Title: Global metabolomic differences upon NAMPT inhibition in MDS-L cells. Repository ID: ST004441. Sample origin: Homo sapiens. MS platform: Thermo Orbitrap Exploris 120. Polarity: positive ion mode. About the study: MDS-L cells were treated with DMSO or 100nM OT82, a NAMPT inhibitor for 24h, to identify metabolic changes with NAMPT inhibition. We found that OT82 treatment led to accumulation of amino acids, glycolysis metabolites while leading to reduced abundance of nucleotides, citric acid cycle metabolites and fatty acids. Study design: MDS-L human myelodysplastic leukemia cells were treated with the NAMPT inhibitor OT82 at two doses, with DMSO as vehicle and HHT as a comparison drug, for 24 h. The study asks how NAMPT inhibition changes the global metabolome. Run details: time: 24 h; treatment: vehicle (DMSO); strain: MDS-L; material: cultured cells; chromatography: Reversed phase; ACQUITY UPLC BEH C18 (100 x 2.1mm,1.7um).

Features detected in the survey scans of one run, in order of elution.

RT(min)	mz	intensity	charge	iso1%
1.99	450.343	5.5e4	-	-
1.99	275.125	5.3e4	-	-
1.99	389.157	4.2e4	-	-
1.99	397.184	8.8e4	-	-
1.99	255.159	8.4e4	-	-
1.99	422.311	8.2e4	-	-
1.99	143.959	8.2e4	-	-
1.99	435.199	7.7e4	-	-
1.99	344.280	6.8e4	-	-
1.99	133.033	5.3e4	-	-
1.99	256.154	5.1e4	-	-
1.99	403.172	5.1e4	-	-
1.99	261.110	5.1e4	-	-
1.99	354.932	5.0e4	-	-
1.99	256.264	4.7e4	-	-
1.99	143.981	4.6e4	-	-
1.99	467.226	4.4e4	-	-
2.00	244.264	4.0e5	1	17
2.00	443.233	3.6e5	1	35
2.00	171.149	2.8e5	-	-
2.00	304.285	1.1e5	-	-
2.00	363.178	1.1e5	-	-
2.00	297.168	7.3e4	-	-
2.00	334.223	6.9e4	-	-
2.00	419.204	6.6e4	-	-
2.00	284.186	6.5e4	-	-
2.00	402.249	6.4e4	-	-
2.00	342.228	5.6e4	-	-
2.00	374.217	5.5e4	-	-
2.00	300.217	4.9e4	-	-
2.00	481.241	4.8e4	-	-
2.00	397.221	4.3e4	-	-
2.00	172.006	3.9e4	-	-
2.00	315.178	1.2e5	-	-
2.00	277.141	1.0e5	-	-
2.00	437.178	9.5e4	-	-
2.00	405.188	8.4e4	-	-
2.00	281.175	4.8e4	-	-
2.00	368.132	4.7e4	-	-
2.00	372.202	4.1e4	-	-
2.00	814.688	3.9e4	-	-
2.01	118.528	3.1e5	-	-
2.01	199.130	1.8e5	-	-
2.01	214.253	1.7e5	-	-
2.01	113.071	1.7e5	-	-
2.01	309.167	1.1e5	-	-
2.01	223.133	4.8e4	-	-
2.01	387.236	4.3e4	-	-
2.01	441.210	3.8e4	-	-
2.01	385.222	3.3e4	-	-
2.01	272.295	2.4e5	-	-
2.01	258.170	1.5e5	-	-
2.01	286.201	1.3e5	-	-
2.01	731.607	1.0e5	-	-
2.01	329.270	9.3e4	-	-
2.01	241.144	8.3e4	-	-
2.01	747.574	7.5e4	-	-
2.01	379.209	7.2e4	-	-
2.01	298.274	7.0e4	-	-
2.01	343.286	6.6e4	-	-
2.01	155.993	6.1e4	-	-
2.01	357.301	5.8e4	-	-
2.01	314.196	5.3e4	-	-
2.01	491.225	5.2e4	-	-
2.01	447.199	5.0e4	-	-
2.01	226.012	3.9e4	-	-
2.02	302.115	3.5e5	-	-
2.02	257.057	3.1e5	-	-
2.02	274.084	2.0e5	-	-
2.02	321.167	1.9e5	-	-
2.02	339.141	1.1e5	-	-
2.02	276.269	1.1e5	-	-
2.02	320.066	1.1e5	-	-
2.02	344.243	8.6e4	-	-
2.02	813.685	8.5e4	-	-
2.02	407.204	8.4e4	-	-
2.02	376.233	7.7e4	-	-
2.02	399.199	7.5e4	-	-
2.02	316.212	6.9e4	-	-
2.02	495.220	5.1e4	-	-
2.02	299.149	4.9e4	-	-
2.02	463.194	4.5e4	-	-
2.02	346.259	4.3e4	-	-
2.02	169.122	1.5e5	-	-
2.02	265.141	1.4e5	-	-
2.02	213.110	1.3e5	-	-
2.02	191.104	7.3e4	-	-
2.02	227.201	7.0e4	-	-
2.02	341.196	6.5e4	-	-
2.02	133.101	6.5e4	-	-
2.02	197.154	5.4e4	-	-
2.02	406.748	4.5e4	-	-
2.02	381.188	3.2e5	1	19
2.02	186.131	3.1e5	-	-
2.02	758.570	2.8e5	1	49
2.02	151.112	2.2e5	-	-
2.02	365.193	1.7e5	-	-
2.02	438.298	1.5e5	-	-
2.02	370.295	1.4e5	-	-
2.02	351.214	1.3e5	-	-
2.02	703.576	1.3e5	1	43
2.02	393.188	1.0e5	-	-
2.02	706.595	8.5e4	-	-
2.02	369.225	8.0e4	-	-
2.02	437.215	7.6e4	-	-
2.02	243.159	6.4e4	-	-
2.02	333.167	6.1e4	-	-
2.02	393.225	6.0e4	-	-
2.02	133.033	5.5e4	-	-
2.02	334.186	5.4e4	-	-
2.02	240.196	5.0e4	-	-
2.02	400.270	4.6e4	-	-
2.02	412.158	4.6e4	-	-
2.02	469.205	4.5e4	-	-
2.03	263.125	3.1e5	1	16
2.03	251.161	8.2e4	-	-
2.03	811.669	7.7e4	1	47
2.03	447.293	6.8e4	-	-
2.03	676.547	6.5e4	-	-
2.03	323.183	6.3e4	-	-
2.03	503.296	5.4e4	-	-
2.03	415.194	5.4e4	-	-
2.03	706.539	5.2e4	-	-
2.03	193.122	5.2e4	-	-
2.03	732.610	5.1e4	-	-
2.03	442.338	4.9e4	-	-
2.03	389.193	4.8e4	-	-
2.03	507.257	4.4e4	-	-
2.03	678.507	4.2e4	-	-
2.03	297.170	3.8e4	-	-
2.03	179.143	3.7e4	-	-
2.03	444.259	3.5e4	-	-
2.03	451.194	3.8e5	1	24
2.03	236.162	3.1e5	-	-
2.03	227.164	2.4e5	-	-
2.03	214.180	2.4e5	-	-
2.03	209.154	1.6e5	-	-
2.03	446.239	1.6e5	-	-
2.03	474.270	1.4e5	-	-
2.03	293.172	1.3e5	-	-
2.03	377.193	9.2e4	-	-
2.03	125.096	7.4e4	-	-
2.03	360.238	7.1e4	-	-
2.03	372.238	6.7e4	-	-
2.03	449.215	6.3e4	-	-
2.03	335.219	5.7e4	-	-
2.03	416.264	5.6e4	-	-
2.03	311.222	5.2e4	-	-
2.03	253.180	5.2e4	-	-
2.03	465.246	5.0e4	-	-
2.03	329.772	4.7e4	-	-
2.03	271.227	4.5e4	-	-
2.03	153.127	4.0e4	-	-
2.03	441.246	3.9e4	-	-
2.03	341.262	3.7e4	-	-
2.03	719.543	3.3e4	-	-
2.03	745.558	3.2e4	-	-
2.04	258.279	3.8e5	1	15
2.04	258.206	1.3e5	-	-
2.04	734.571	1.1e5	-	-
2.04	302.284	9.3e4	-	-
2.04	318.300	9.1e4	-	-
2.04	718.575	8.2e4	1	44
2.04	375.178	6.0e4	-	-
2.04	269.175	6.0e4	-	-
2.04	374.254	5.7e4	-	-
2.04	332.243	4.2e4	-	-
2.04	283.191	3.8e4	-	-
2.04	417.188	3.7e4	-	-
2.04	277.128	1.0e5	-	-
2.04	335.183	8.5e4	-	-
2.04	195.138	8.1e4	-	-
2.04	329.316	7.7e4	-	-
2.04	388.270	6.3e4	-	-
2.04	382.147	5.1e4	-	-
2.04	400.233	5.0e4	-	-
2.04	426.174	4.9e4	-	-
2.04	277.216	4.8e4	-	-
2.04	479.261	4.6e4	-	-
2.04	246.152	4.6e4	-	-
2.04	748.528	4.3e4	-	-
2.04	157.013	3.6e4	-	-
2.05	313.237	3.0e5	1	21
2.05	228.269	2.9e5	1	18
2.05	327.142	2.0e5	-	-
2.05	322.186	1.8e5	-	-
2.05	502.293	1.4e5	-	-
2.05	213.600	1.3e5	-	-
2.05	350.217	1.2e5	-	-
2.05	746.606	9.6e4	-	-
2.05	375.212	9.5e4	-	-
2.05	240.232	8.2e4	-	-
2.05	421.220	7.9e4	-	-
2.05	439.231	7.5e4	-	-
2.05	756.554	7.1e4	-	-
2.05	414.248	5.6e4	-	-
2.05	407.240	4.8e4	-	-
2.05	411.236	4.5e4	-	-
2.05	234.114	4.4e4	-	-
2.05	403.210	4.3e4	-	-
